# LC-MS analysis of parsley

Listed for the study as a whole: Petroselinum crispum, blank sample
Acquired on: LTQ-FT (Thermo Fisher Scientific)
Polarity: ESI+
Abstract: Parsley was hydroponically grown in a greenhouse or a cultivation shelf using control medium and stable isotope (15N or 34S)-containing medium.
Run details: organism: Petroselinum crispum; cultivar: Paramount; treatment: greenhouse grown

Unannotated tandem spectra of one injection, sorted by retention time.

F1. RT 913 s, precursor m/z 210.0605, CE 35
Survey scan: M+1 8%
193.9822	8
192.9800	100
138.9010	5
122.9621	4
120.9891	5
104.9462	11

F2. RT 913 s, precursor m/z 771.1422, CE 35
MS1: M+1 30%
674.3927	4
672.7234	9
589.0143	100
579.1971	7

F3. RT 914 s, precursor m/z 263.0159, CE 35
246.0868	18
244.9542	100
244.0359	14
235.0580	30
234.1893	5
228.0123	21
226.9353	11
218.2007	4
216.9910	48
204.1083	6
202.7997	7
190.8443	5
173.0648	14
147.0629	6

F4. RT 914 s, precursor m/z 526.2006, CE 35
508.2068	52
473.0523	17
451.2843	34
447.4134	17
439.0225	10
428.1097	100
424.1332	20
379.2529	19
365.2264	20
363.9684	34
355.0265	25
346.0049	21
333.8420	21
333.1781	10
331.2126	25
323.9449	10
304.1716	21
277.8167	13

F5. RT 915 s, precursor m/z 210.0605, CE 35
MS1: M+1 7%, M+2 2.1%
194.0005	10
192.9692	100
138.9173	5
122.9939	4
104.9676	11

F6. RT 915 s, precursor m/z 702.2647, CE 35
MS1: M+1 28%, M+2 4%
571.4074	17
537.1713	100
536.0292	15
462.9130	6
361.2161	12

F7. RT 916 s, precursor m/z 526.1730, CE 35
508.2650	28
489.7721	25
482.2858	12
438.7333	9
427.9402	100
404.2147	34
392.0935	9
384.1591	17
365.2853	19
364.2258	25
347.1417	12
341.3463	9
334.2257	22
306.1400	7
300.1227	16
281.2025	7
274.1913	17
244.0164	12

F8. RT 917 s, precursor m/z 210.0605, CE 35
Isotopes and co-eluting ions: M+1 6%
193.9379	10
192.9617	100
138.8881	6
122.9462	4
104.9664	12

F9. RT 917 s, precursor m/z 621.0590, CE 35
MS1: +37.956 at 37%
602.7607	4
547.5073	5
459.1489	7
441.0290	10
439.1857	7
437.1160	4
429.1686	100
428.4687	30
409.0231	15
367.0141	4

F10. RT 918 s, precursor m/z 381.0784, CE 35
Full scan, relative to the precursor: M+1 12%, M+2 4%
362.9933	100
344.9586	15
319.0867	15
305.1423	6
275.0027	8
251.0737	24
219.0636	55
201.0323	52

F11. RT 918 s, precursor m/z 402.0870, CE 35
389.1916	10
385.0136	100
384.0542	55
372.2701	9
367.0531	40
366.0204	16
360.9318	21
349.2547	22
342.9520	12
335.2181	8
320.6940	13
271.9718	12
270.7785	11
257.9366	10
251.0383	16
216.1463	20
204.9736	99
198.2002	20

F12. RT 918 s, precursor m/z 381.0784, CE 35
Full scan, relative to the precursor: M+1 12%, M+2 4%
364.0162	100
345.9171	15
320.0051	29
307.0541	4
292.1704	7
275.9789	5
253.1383	10
220.0851	24
219.1986	33
201.9113	22
200.8707	6
192.1154	7

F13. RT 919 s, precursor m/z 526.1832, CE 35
508.0130	37
472.1094	23
438.9523	26
428.0395	100
397.1352	64
379.1566	18
365.0291	26
362.9039	20
355.3586	21
354.0447	15
350.2351	19
334.8358	12
334.0735	23
321.2758	14
273.7384	54
265.0664	25
199.1207	15
183.9639	17

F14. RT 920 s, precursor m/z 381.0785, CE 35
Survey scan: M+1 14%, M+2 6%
363.0681	100
345.0658	12
318.9587	10
290.9409	7
274.9973	4
252.0805	10
251.0436	12
218.9998	64
201.0007	54

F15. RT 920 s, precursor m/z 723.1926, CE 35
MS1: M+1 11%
705.7149	24
618.3580	14
559.4446	20
531.1300	100
501.2675	31
471.5059	25
429.2631	12
381.0541	75
369.0786	25
354.7851	9
321.1447	7

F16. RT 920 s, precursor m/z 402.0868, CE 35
384.9290	25
383.9896	33
366.9157	11
360.4054	6
358.1101	8
349.0755	31
342.0186	7
335.7589	20
322.8162	6
306.3547	8
240.0951	8
222.9722	14
204.9173	100
187.1847	6
156.1955	25
145.0997	6
138.8862	13
127.0934	5

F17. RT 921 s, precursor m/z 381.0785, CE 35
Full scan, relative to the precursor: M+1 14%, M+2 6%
363.9579	100
346.0121	8
336.0905	6
319.9103	7
307.2716	6
297.7219	5
291.8716	6
267.3318	5
253.0897	9
219.9674	25
219.0952	19
201.9355	15
201.0854	21

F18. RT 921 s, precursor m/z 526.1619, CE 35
507.3292	19
472.6603	7
434.8149	27
428.0856	100
427.2065	17
397.2104	24
392.1529	10
374.2252	18
365.4420	18
364.0635	30
355.1130	6
337.0987	16
334.0784	31
333.0701	7
323.7732	12
316.1959	6
309.9772	14
277.0961	5

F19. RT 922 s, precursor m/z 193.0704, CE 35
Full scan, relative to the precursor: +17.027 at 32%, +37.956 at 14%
174.9537	43
164.9524	7
156.9521	65
146.9448	100
129.0058	7

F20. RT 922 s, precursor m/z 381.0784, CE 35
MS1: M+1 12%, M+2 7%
364.0277	100
345.9658	16
338.1193	6
322.3733	5
320.1122	28
307.1522	10
291.9838	5
275.9331	7
253.2473	14
251.2145	6
234.9322	6
220.0558	27
219.0393	18
215.8941	18
202.0256	22
201.1203	19

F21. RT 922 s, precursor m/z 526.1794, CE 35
508.0169	9
473.2198	10
468.1173	10
466.1637	40
458.3182	11
446.8121	29
436.8052	39
427.9979	100
418.2565	8
397.4080	7
383.9700	15
365.3454	18
339.2901	9
321.8859	13
307.9159	6
300.2986	64
214.0021	26

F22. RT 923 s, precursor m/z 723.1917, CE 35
705.6412	33
594.1007	13
535.9499	49
531.0291	100
494.9589	12
417.4717	18

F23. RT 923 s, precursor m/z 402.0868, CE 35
393.8973	9
386.0599	9
384.7508	60
383.9769	94
358.0631	35
355.9905	9
342.0688	10
338.7717	21
321.0128	6
288.2869	10
283.3408	7
268.1827	10
240.1975	15
204.9585	100
187.2403	9
174.0729	6
152.1894	12
132.8742	6

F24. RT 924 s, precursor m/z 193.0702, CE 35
174.8759	53
156.9896	67
146.9396	100
129.0107	6

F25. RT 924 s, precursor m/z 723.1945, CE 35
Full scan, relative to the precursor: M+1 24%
705.1383	21
581.9171	36
560.9494	26
530.7163	100
452.9418	15
380.8760	55
321.2110	22
297.1290	10

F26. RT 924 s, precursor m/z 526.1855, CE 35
508.2662	11
490.5358	6
480.9041	19
438.1312	6
427.9671	100
397.2026	6
384.0922	25
379.6861	8
368.7036	7
353.1694	9
347.3704	6
316.0087	8
274.2156	24

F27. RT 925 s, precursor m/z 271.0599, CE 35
253.1383	15
252.0901	34
243.0969	5
241.0442	9
235.1596	4
230.0887	4
229.0991	25
225.0963	23
203.1169	20
197.1937	5
152.9286	100
145.1065	13
119.0058	9

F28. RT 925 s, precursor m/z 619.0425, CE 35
599.3203	9
429.0421	100
426.8613	5
408.9147	6

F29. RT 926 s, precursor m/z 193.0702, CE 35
174.8851	59
164.8409	11
156.9462	53
146.9539	100
129.0579	5

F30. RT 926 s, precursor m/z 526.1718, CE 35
508.1467	36
506.3513	33
493.8683	5
466.1058	16
463.4740	13
444.5210	28
430.2365	18
428.1282	100
392.1345	9
384.3055	9
380.0042	12
378.9431	12
365.2305	15
363.8422	8
352.6872	11
334.0280	20
332.7452	10
300.1627	17

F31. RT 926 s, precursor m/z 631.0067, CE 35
532.8474	4
438.9991	100
420.9642	7

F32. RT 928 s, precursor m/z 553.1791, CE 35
535.1205	4
492.9074	11
480.1495	5
455.1561	100
444.8646	4
436.2274	5
435.2001	17
419.3099	12
409.1336	10
402.9438	4
361.2034	14
354.8691	6
335.3080	6
229.0826	7

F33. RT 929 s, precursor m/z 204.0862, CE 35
191.9737	7
186.0656	100
183.1096	16
181.0350	13
176.0750	12
175.0174	8
173.9467	7
168.0021	47
162.0287	8
158.0550	47
156.1081	22
150.0562	23
145.9286	5
145.0741	18
125.9212	22
114.0285	41
95.9432	15
59.9712	11

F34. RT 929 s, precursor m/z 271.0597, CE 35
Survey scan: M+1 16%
253.1109	17
252.1292	25
243.0082	13
241.0874	5
229.1222	15
225.1732	10
203.1398	14
192.1269	4
187.0924	6
162.9285	7
152.9655	100
144.9782	11
119.0440	6

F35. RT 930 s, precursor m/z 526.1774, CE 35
508.9341	10
508.1846	20
507.4615	6
449.8499	8
438.8635	10
436.3757	13
427.9868	100
409.1274	38
397.4335	23
365.1989	35
354.6680	22
347.3321	30
334.1474	26
316.0366	11
300.2988	7
292.3153	13
274.2848	15
185.1343	5

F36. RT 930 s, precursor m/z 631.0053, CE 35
439.0082	100
423.0598	4
421.0552	9

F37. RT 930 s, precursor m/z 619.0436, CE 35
529.3159	4
439.0226	10
427.0705	100
366.7555	5

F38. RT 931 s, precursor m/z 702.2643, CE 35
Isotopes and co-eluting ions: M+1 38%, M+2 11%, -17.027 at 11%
641.3248	16
639.6408	24
537.2884	100
534.9431	12
513.3780	10
511.3914	31
498.5549	10

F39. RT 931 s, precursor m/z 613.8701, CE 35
597.3899	11
522.4135	51
485.4382	26
484.1081	66
467.4014	25
432.3275	21
431.0745	28
421.0077	44
403.0640	26
365.1489	9
357.2562	22
355.2923	100
331.8775	13
287.9681	30
272.7236	17
271.7255	13

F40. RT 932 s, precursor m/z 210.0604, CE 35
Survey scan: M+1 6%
192.8531	100
174.9259	6

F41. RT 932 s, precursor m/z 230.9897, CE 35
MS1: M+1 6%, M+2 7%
214.1794	100
213.1499	50
203.1355	15
195.1551	11
189.1657	5
187.1330	12
184.8826	26
184.1496	34
171.1392	20
168.8071	8
158.9444	59
143.1591	10
141.1185	11
129.9398	13
127.1712	12
125.0749	7
110.9058	23
69.9988	6

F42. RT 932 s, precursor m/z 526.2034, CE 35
479.6827	20
473.0630	31
463.9217	22
446.0215	30
427.7407	57
425.4998	24
397.2729	39
394.3188	22
387.1829	34
365.2405	100
364.1891	23
361.3351	25
355.1497	30
351.8902	25
347.1759	30
346.3789	39
333.9720	24
290.1115	21

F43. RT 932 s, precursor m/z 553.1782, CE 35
534.9198	7
493.0554	8
466.3405	5
455.0751	100
428.8422	5
397.2604	7
361.1022	13
306.9514	4
211.0365	4

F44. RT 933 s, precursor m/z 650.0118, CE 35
631.8146	26
614.3477	54
561.0701	23
521.2459	37
467.9715	37
271.1598	100

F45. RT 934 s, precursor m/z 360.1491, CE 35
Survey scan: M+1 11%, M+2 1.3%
343.0238	47
342.3835	32
324.8777	100
323.9805	11
306.8529	10
288.9052	14
198.0375	6
180.0807	6
162.9250	4

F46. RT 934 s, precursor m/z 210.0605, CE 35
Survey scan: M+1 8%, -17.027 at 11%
192.8817	100
174.9380	6

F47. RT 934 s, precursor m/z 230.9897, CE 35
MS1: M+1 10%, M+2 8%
214.0810	58
213.1792	100
212.1406	35
201.9717	17
195.1419	8
189.0176	19
183.9319	14
170.1091	8
168.9348	10
167.8860	7
162.8930	12
159.0686	47
142.8143	25
141.1055	12
130.0011	7
114.9300	7
110.9522	20
109.9261	15

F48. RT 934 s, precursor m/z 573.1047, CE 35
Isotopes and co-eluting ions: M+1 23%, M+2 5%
555.1199	100
537.2097	22
501.5904	5
492.9459	5
477.2284	8
469.1824	5
453.2398	9
439.0240	21
411.1132	13
399.0918	9
393.0914	4
381.0489	66
350.2386	7
321.0612	7

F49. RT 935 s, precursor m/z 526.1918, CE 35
507.8440	9
466.1579	5
427.9875	100
397.2141	23
396.2207	9
392.0235	5
365.1917	25
354.6863	27
354.0776	9
346.0976	9
334.2011	5
333.3365	5
328.8653	12
303.8528	4
300.2187	7
295.0734	14
210.8645	6
184.1342	5

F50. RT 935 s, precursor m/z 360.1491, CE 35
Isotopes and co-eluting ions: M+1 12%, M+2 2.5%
342.8654	77
342.1743	28
324.9426	100
324.2629	36
289.0962	8
288.3479	5
258.8881	7
198.1627	5
162.9790	4
126.9504	5

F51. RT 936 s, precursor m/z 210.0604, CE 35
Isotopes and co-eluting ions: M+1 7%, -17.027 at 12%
192.8762	100
174.9882	6

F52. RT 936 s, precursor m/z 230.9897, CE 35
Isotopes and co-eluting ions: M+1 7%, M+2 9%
214.1647	57
213.1906	100
198.8145	19
188.9975	7
188.1481	18
185.9694	7
181.8828	7
177.1606	7
171.0621	42
170.0317	10
168.9223	14
166.0097	14
158.9350	31
143.0686	22
130.0080	9
113.8773	11
111.0156	41
71.0425	11

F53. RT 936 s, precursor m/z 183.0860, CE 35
164.9753	100
147.0342	62
128.9631	11

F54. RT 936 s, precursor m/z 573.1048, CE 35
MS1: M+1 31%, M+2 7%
557.2569	7
555.1295	100
537.0801	12
519.2750	7
501.0762	12
462.2714	7
439.1331	56
423.1514	7
411.0421	31
406.7976	9
399.0551	9
393.0287	17
381.0815	96
374.9316	14
359.9628	6
339.2443	7
320.9185	18
261.1700	11

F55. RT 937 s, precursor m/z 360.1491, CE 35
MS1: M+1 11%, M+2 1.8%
342.8174	77
341.7969	4
324.8964	100
323.9377	13
306.9396	10
288.8613	17
198.0078	4
179.9491	6

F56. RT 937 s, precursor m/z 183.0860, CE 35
165.0366	100
146.9408	58
141.9384	5
128.9823	11

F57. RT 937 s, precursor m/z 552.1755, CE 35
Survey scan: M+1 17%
533.0012	36
404.9500	93
390.1871	26
389.1945	50
377.8572	66
364.1407	43
351.7172	55
334.7615	46
325.2782	80
318.0139	34
299.8972	100
285.1952	46
276.9157	53
219.1008	26
209.8019	95

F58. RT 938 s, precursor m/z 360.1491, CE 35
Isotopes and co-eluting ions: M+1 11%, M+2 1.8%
343.9360	68
343.1548	100
333.0647	12
325.8611	55
318.9470	20
317.3881	27
315.3479	9
278.0991	9
270.9264	27
264.0747	14
257.0512	6
254.7416	26
211.1087	13
186.1317	6
170.9171	5
164.0317	7
147.0012	5
126.8419	6

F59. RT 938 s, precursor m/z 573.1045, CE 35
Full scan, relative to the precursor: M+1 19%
555.0757	100
537.1193	7
501.2440	9
492.9390	7
488.9758	11
466.9280	5
453.2812	9
439.0786	28
429.1118	5
421.1989	6
411.1906	34
399.0635	5
397.2006	5
392.9846	8
381.0213	77
360.1041	7
321.0894	24
290.9140	5

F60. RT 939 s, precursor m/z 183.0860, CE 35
164.9619	100
146.9779	62
141.8891	6
129.0003	11

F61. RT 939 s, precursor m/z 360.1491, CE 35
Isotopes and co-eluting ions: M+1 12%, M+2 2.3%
343.9245	31
343.0605	100
333.0132	7
326.0761	46
320.1543	15
315.1385	5
306.9585	18
271.1192	19
255.0587	17
247.1786	5
235.1497	5
211.1519	19
198.9062	13
189.1459	7
186.9966	5
180.8312	15
145.8513	6
132.8913	5

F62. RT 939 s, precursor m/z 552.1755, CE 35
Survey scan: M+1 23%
534.3912	77
489.8109	61
488.2925	83
446.5041	25
436.5174	42
428.2801	45
423.0379	19
408.0850	84
370.9083	45
361.0034	83
348.3843	27
303.2820	58
300.2651	100
270.2728	35
206.0338	23

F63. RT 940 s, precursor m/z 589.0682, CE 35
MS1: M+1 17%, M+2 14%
570.9127	8
427.0107	100
409.0554	64
396.9957	24
391.0905	11
367.0098	23
336.9210	8
307.0488	23
277.0822	14

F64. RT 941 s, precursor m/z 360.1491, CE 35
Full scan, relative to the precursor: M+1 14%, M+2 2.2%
344.0672	21
343.2145	100
340.7117	7
333.0980	15
325.9309	86
317.0032	30
314.7368	9
305.2064	8
301.2101	12
290.0138	20
282.9399	15
270.8680	38
269.2488	7
249.3072	13
248.2574	8
211.0638	17
199.0561	10
181.1705	7

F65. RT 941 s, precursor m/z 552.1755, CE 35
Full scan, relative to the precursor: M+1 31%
535.9905	11
534.1323	70
471.3463	13
456.5056	22
423.0020	42
420.0369	29
390.6609	40
389.9733	100
381.0836	45
361.0170	20
360.2276	87
349.3542	26
345.3660	20
324.8364	38
315.1703	16
268.9731	28
261.1019	48

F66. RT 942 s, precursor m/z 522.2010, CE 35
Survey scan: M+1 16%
505.3320	8
504.4058	41
502.8084	7
486.9789	36
486.0378	12
424.1787	10
390.3419	11
343.3014	10
342.6902	29
341.6874	4
324.9673	100
289.0753	8
269.3093	7
247.2061	6
180.9724	10
163.1732	7

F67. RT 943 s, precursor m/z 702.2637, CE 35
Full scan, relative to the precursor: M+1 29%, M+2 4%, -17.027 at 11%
684.9383	32
683.6641	82
655.7170	35
536.1846	100
535.5751	62
520.2651	33
512.1582	21
511.3434	54
373.2685	19
339.3510	45
337.1924	93
219.0913	90

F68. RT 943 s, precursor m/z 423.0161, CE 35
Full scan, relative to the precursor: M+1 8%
414.3578	4
405.0312	100
393.2137	8
390.9983	5
387.0975	6
379.2080	9
363.0763	7
361.1283	14
333.1140	6
330.9792	5
325.2051	5
318.9454	7
317.1130	9
289.1934	5
261.1118	7
231.0560	15
215.1149	5

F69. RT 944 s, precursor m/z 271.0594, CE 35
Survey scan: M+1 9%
253.1068	29
251.9941	38
243.1844	8
240.9960	7
229.9775	6
228.9841	29
225.0812	15
211.1596	10
210.2635	4
203.0778	21
182.9603	4
163.0233	10
153.9651	7
152.9122	100
144.9881	14
120.9897	5
119.0025	11

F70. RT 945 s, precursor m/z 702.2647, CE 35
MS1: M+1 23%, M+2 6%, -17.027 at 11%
684.9136	8
639.7886	12
608.5331	9
603.7985	6
536.0304	100
535.0120	8
512.1932	18
465.7284	16
298.8772	7

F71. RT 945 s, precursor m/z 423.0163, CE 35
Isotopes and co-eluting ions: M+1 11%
405.0295	100
393.0162	6
390.7502	5
387.0608	8
379.1957	5
362.9717	5
361.1077	7
335.0674	11
327.0988	7
261.2135	7
260.0354	9
230.9707	7

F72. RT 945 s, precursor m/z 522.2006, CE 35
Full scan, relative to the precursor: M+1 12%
504.8215	78
503.9874	56
491.1437	11
486.7983	100
485.6953	27
447.1559	14
439.2985	19
424.0906	32
423.0996	16
392.9943	20
343.0639	23
341.3576	10
324.9792	87
324.3093	25
306.8688	12
283.1482	14
213.9646	21
162.9216	14

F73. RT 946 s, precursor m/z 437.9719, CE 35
420.0568	9
393.9506	100

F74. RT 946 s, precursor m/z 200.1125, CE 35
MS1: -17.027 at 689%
182.9865	39
182.0616	100
172.0257	11
170.0880	7
158.1094	4
155.9672	7
154.0493	30
152.0414	14
146.0575	4
140.0250	10
122.0500	9
110.0279	5
101.8737	5
